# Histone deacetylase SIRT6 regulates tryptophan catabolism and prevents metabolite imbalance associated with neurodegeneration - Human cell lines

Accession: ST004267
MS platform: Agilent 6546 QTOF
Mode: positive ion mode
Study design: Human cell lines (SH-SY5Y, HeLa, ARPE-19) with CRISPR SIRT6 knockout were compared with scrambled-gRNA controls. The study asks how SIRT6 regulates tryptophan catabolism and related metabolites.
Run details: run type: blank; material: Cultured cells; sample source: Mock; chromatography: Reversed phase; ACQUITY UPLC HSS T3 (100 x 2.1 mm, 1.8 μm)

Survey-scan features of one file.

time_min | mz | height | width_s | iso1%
1.16 | 149.987 | 8.2e4 | 6 | 15
1.24 | 89.507 | 2.3e6 | 8 | -
1.24 | 182.985 | 1.5e6 | 8 | 7
1.24 | 141.958 | 1.2e6 | 8 | 5
1.24 | 90.507 | 8.3e5 | 8 | 2
1.24 | 91.504 | 3.2e5 | 8 | -
1.24 | 110.020 | 2.2e5 | 8 | -
1.24 | 90.008 | 2.2e5 | 8 | -
1.24 | 111.020 | 2.0e5 | 9 | -
1.24 | 186.981 | 1.9e5 | 10 | 9
1.24 | 88.509 | 1.6e5 | 8 | -
1.24 | 180.989 | 9.9e4 | 9 | -
1.24 | 89.008 | 9.9e4 | 11 | -
1.24 | 68.993 | 9.7e4 | 8 | -
1.24 | 97.968 | 9.3e4 | 9 | -
1.24 | 122.964 | 9.0e4 | 8 | -
1.24 | 112.018 | 9.0e4 | 9 | -
1.26 | 133.972 | 1.0e5 | 9 | -
1.30 | 81.521 | 1.7e7 | 9 | 0
1.30 | 125.987 | 1.2e7 | 5 | 3
1.30 | 167.013 | 1.1e7 | 6 | 6
1.30 | 61.007 | 4.6e6 | 8 | -
1.30 | 84.959 | 1.6e6 | 6 | 1
1.30 | 73.532 | 1.5e6 | 8 | -
1.30 | 82.022 | 1.3e6 | 8 | -
1.30 | 151.035 | 1.2e6 | 6 | 15
1.30 | 255.944 | 9.6e5 | 5 | 7
1.30 | 102.034 | 9.2e5 | 8 | -
1.30 | 110.008 | 6.6e5 | 6 | 14
1.30 | 214.917 | 5.2e5 | 5 | 4
1.30 | 171.992 | 3.5e5 | 8 | 5
1.30 | 74.032 | 3.2e5 | 8 | -
1.30 | 271.916 | 2.9e5 | 8 | 8
1.30 | 74.530 | 2.8e5 | 8 | -
1.30 | 129.979 | 2.7e5 | 6 | 5
1.30 | 239.966 | 2.6e5 | 5 | 18
1.30 | 53.018 | 2.5e5 | 8 | -
1.30 | 171.005 | 2.4e5 | 6 | -
1.30 | 61.509 | 2.2e5 | 6 | -
1.30 | 143.997 | 1.6e5 | 6 | 6
1.30 | 82.518 | 1.4e5 | 9 | -
1.30 | 94.045 | 1.3e5 | 8 | -
1.30 | 90.526 | 1.3e5 | 8 | -
1.30 | 63.003 | 1.1e5 | 9 | -
1.30 | 146.499 | 1.0e5 | 5 | -
1.30 | 117.997 | 9.5e4 | 5 | -
1.30 | 70.012 | 9.2e4 | 9 | -
1.30 | 102.535 | 9.2e4 | 9 | -
1.30 | 344.875 | 8.8e4 | 5 | -
1.30 | 105.473 | 8.7e4 | 5 | -
1.30 | 185.023 | 8.2e4 | 8 | -
1.32 | 190.979 | 1.6e6 | 5 | 6
1.32 | 149.953 | 1.6e6 | 5 | 4
1.32 | 279.910 | 1.1e6 | 5 | 7
1.32 | 194.975 | 6.7e5 | 5 | 7
1.32 | 153.948 | 6.5e5 | 5 | 4
1.32 | 93.504 | 5.2e5 | 5 | -
1.32 | 283.906 | 4.0e5 | 5 | 8
1.32 | 94.502 | 3.0e5 | 5 | -
1.32 | 72.990 | 2.7e5 | 6 | -
1.32 | 95.501 | 2.4e5 | 5 | -
1.32 | 137.969 | 2.1e5 | 5 | -
1.32 | 73.989 | 1.8e5 | 6 | -
1.32 | 238.884 | 1.6e5 | 5 | -
1.32 | 138.968 | 1.3e5 | 5 | -
1.32 | 74.988 | 1.3e5 | 6 | -
1.32 | 320.936 | 1.1e5 | 5 | -
1.32 | 329.079 | 1.1e5 | 4 | -
1.32 | 240.880 | 1.1e5 | 5 | 17
1.32 | 145.035 | 1.0e5 | 9 | -
1.32 | 139.965 | 9.5e4 | 10 | -
1.32 | 132.003 | 9.4e4 | 9 | -
1.32 | 105.963 | 9.0e4 | 5 | -
1.32 | 158.482 | 9.0e4 | 6 | -
1.32 | 346.900 | 8.5e4 | 5 | -
1.32 | 263.933 | 8.5e4 | 6 | 19
1.32 | 305.873 | 8.3e4 | 5 | -
1.32 | 348.898 | 8.1e4 | 5 | -
1.32 | 95.003 | 7.8e4 | 5 | -
1.32 | 303.876 | 7.7e4 | 5 | -
1.32 | 344.903 | 7.7e4 | 5 | -
1.32 | 307.872 | 7.7e4 | 5 | -
1.32 | 233.966 | 7.7e4 | 6 | -
1.32 | 181.988 | 7.6e4 | 10 | -
1.34 | 133.097 | 4.1e5 | 5 | 6
1.34 | 152.949 | 1.8e5 | 8 | -
1.34 | 147.031 | 9.5e4 | 4 | -
1.34 | 147.113 | 8.4e4 | 6 | -
1.37 | 140.068 | 2.8e5 | 6 | -
1.37 | 156.042 | 2.7e5 | 6 | -
1.37 | 255.096 | 2.1e5 | 4 | -
1.37 | 156.076 | 1.5e5 | 8 | -
1.37 | 239.122 | 1.3e5 | 5 | -
1.37 | 220.934 | 1.2e5 | 5 | -
1.37 | 141.074 | 8.1e4 | 5 | -
1.39 | 64.016 | 4.7e6 | 9 | 3
1.39 | 112.048 | 3.1e5 | 8 | -
1.39 | 128.022 | 9.9e4 | 8 | -
1.39 | 288.921 | 8.4e4 | 6 | -
1.41 | 90.976 | 9.5e5 | 8 | 1
1.41 | 226.951 | 5.6e5 | 6 | 4
1.41 | 113.107 | 3.4e5 | 6 | 7
1.41 | 362.926 | 1.5e5 | 6 | -
1.41 | 430.913 | 1.2e5 | 6 | -
1.41 | 498.900 | 7.5e4 | 6 | -
1.43 | 242.925 | 6.4e5 | 6 | 4
1.43 | 106.950 | 4.4e5 | 6 | -
1.43 | 122.924 | 3.2e5 | 6 | -
1.43 | 258.899 | 2.8e5 | 6 | 5
1.43 | 181.025 | 2.7e5 | 5 | -
1.43 | 174.938 | 2.4e5 | 6 | -
1.43 | 378.899 | 2.1e5 | 6 | 6
1.43 | 310.912 | 2.1e5 | 6 | -
1.43 | 446.887 | 1.7e5 | 6 | -
1.43 | 394.873 | 1.6e5 | 6 | -
1.43 | 462.861 | 1.5e5 | 6 | -
1.43 | 190.911 | 1.5e5 | 6 | -
1.43 | 326.886 | 1.4e5 | 6 | -
1.43 | 294.938 | 1.4e5 | 6 | -
1.43 | 514.874 | 1.3e5 | 6 | 8
1.43 | 530.848 | 1.2e5 | 5 | 9
1.43 | 183.024 | 1.1e5 | 5 | -
1.43 | 582.861 | 9.9e4 | 6 | -
1.43 | 598.835 | 9.6e4 | 6 | -
1.43 | 274.873 | 8.1e4 | 5 | -
1.43 | 666.822 | 8.0e4 | 6 | -
1.43 | 478.834 | 7.8e4 | 5 | -
1.45 | 60.055 | 8.4e5 | 6 | -
1.45 | 144.063 | 8.0e5 | 9 | 6
1.45 | 160.037 | 9.3e4 | 8 | -
1.47 | 141.113 | 5.9e6 | 5 | 7
1.47 | 122.081 | 2.6e6 | 10 | 5
1.47 | 104.107 | 1.6e6 | 6 | 6
1.47 | 164.128 | 1.4e6 | 5 | 11
1.47 | 177.134 | 1.1e6 | 5 | 8
1.47 | 134.117 | 2.5e5 | 6 | 8
1.49 | 210.133 | 5.8e5 | 5 | 9
1.49 | 150.112 | 5.1e5 | 5 | 7
1.49 | 142.938 | 1.7e5 | 6 | -
1.49 | 162.112 | 1.4e5 | 6 | 7
1.49 | 158.912 | 1.2e5 | 5 | -
1.49 | 155.129 | 8.6e4 | 5 | -
1.51 | 134.045 | 2.5e6 | 11 | 5
1.51 | 106.086 | 1.1e6 | 8 | 5
1.51 | 106.050 | 6.5e5 | 8 | 4
1.51 | 156.026 | 2.1e5 | 6 | 5
1.51 | 137.983 | 2.1e5 | 6 | -
1.51 | 116.034 | 1.3e5 | 11 | 5
1.51 | 133.027 | 1.2e5 | 5 | -
1.51 | 120.065 | 1.1e5 | 10 | -
1.51 | 60.044 | 1.0e5 | 14 | -
1.51 | 88.039 | 1.0e5 | 11 | -
1.51 | 166.107 | 8.4e4 | 5 | -
1.53 | 148.060 | 1.1e5 | 10 | 5
1.55 | 142.932 | 1.0e5 | 5 | -
1.57 | 270.111 | 8.1e5 | 5 | 11
1.60 | 299.163 | 1.5e5 | 9 | 14
1.62 | 61.039 | 4.5e6 | 9 | 1
1.62 | 121.072 | 1.3e6 | 8 | -
1.62 | 350.185 | 9.2e5 | 8 | 16
1.62 | 366.180 | 3.3e5 | 8 | 19
1.62 | 364.200 | 2.2e5 | 6 | 21
1.62 | 343.116 | 2.1e5 | 8 | 16
1.62 | 283.168 | 1.5e5 | 5 | 15
1.62 | 336.144 | 8.1e4 | 8 | 14
1.64 | 116.070 | 4.2e5 | 10 | 6
1.64 | 57.033 | 1.2e5 | 10 | 5
1.64 | 112.028 | 7.6e4 | 8 | 10
1.66 | 157.108 | 6.3e5 | 8 | 7
1.66 | 93.054 | 3.6e5 | 10 | 4
1.66 | 325.142 | 3.3e5 | 8 | 17
1.66 | 192.159 | 2.7e5 | 6 | 10
1.66 | 75.044 | 1.4e5 | 10 | 4
1.66 | 115.036 | 9.6e4 | 9 | -
1.66 | 342.143 | 8.4e4 | 10 | -
1.66 | 94.503 | 7.5e4 | 9 | -
1.68 | 359.184 | 4.7e5 | 6 | 16
1.70 | 210.079 | 3.0e6 | 14 | 9
1.70 | 232.061 | 5.2e5 | 13 | 9
1.70 | 150.112 | 4.1e5 | 6 | 8
1.70 | 315.158 | 2.4e5 | 9 | 17
1.70 | 199.118 | 9.3e4 | 13 | 9
1.72 | 419.151 | 1.3e6 | 6 | 17
1.72 | 331.153 | 5.6e5 | 9 | 14
1.72 | 478.199 | 2.1e5 | 6 | 22
1.74 | 327.159 | 8.1e6 | 6 | 14
1.74 | 269.127 | 1.7e6 | 9 | 10
1.74 | 460.201 | 2.5e5 | 6 | 21
1.74 | 650.204 | 1.1e5 | 6 | 28
1.76 | 118.088 | 3.8e7 | 9 | 16
1.76 | 72.081 | 1.4e7 | 8 | 5
1.76 | 441.133 | 3.1e5 | 6 | 18
1.76 | 248.035 | 2.1e5 | 8 | -
1.76 | 140.068 | 1.9e5 | 9 | 7
1.76 | 235.165 | 1.7e5 | 6 | 12
1.76 | 457.106 | 1.3e5 | 6 | 19
1.76 | 119.082 | 1.1e5 | 9 | -
1.78 | 177.134 | 1.2e5 | 9 | 6
1.80 | 89.506 | 1.7e5 | 15 | -
1.80 | 158.961 | 1.7e5 | 14 | -
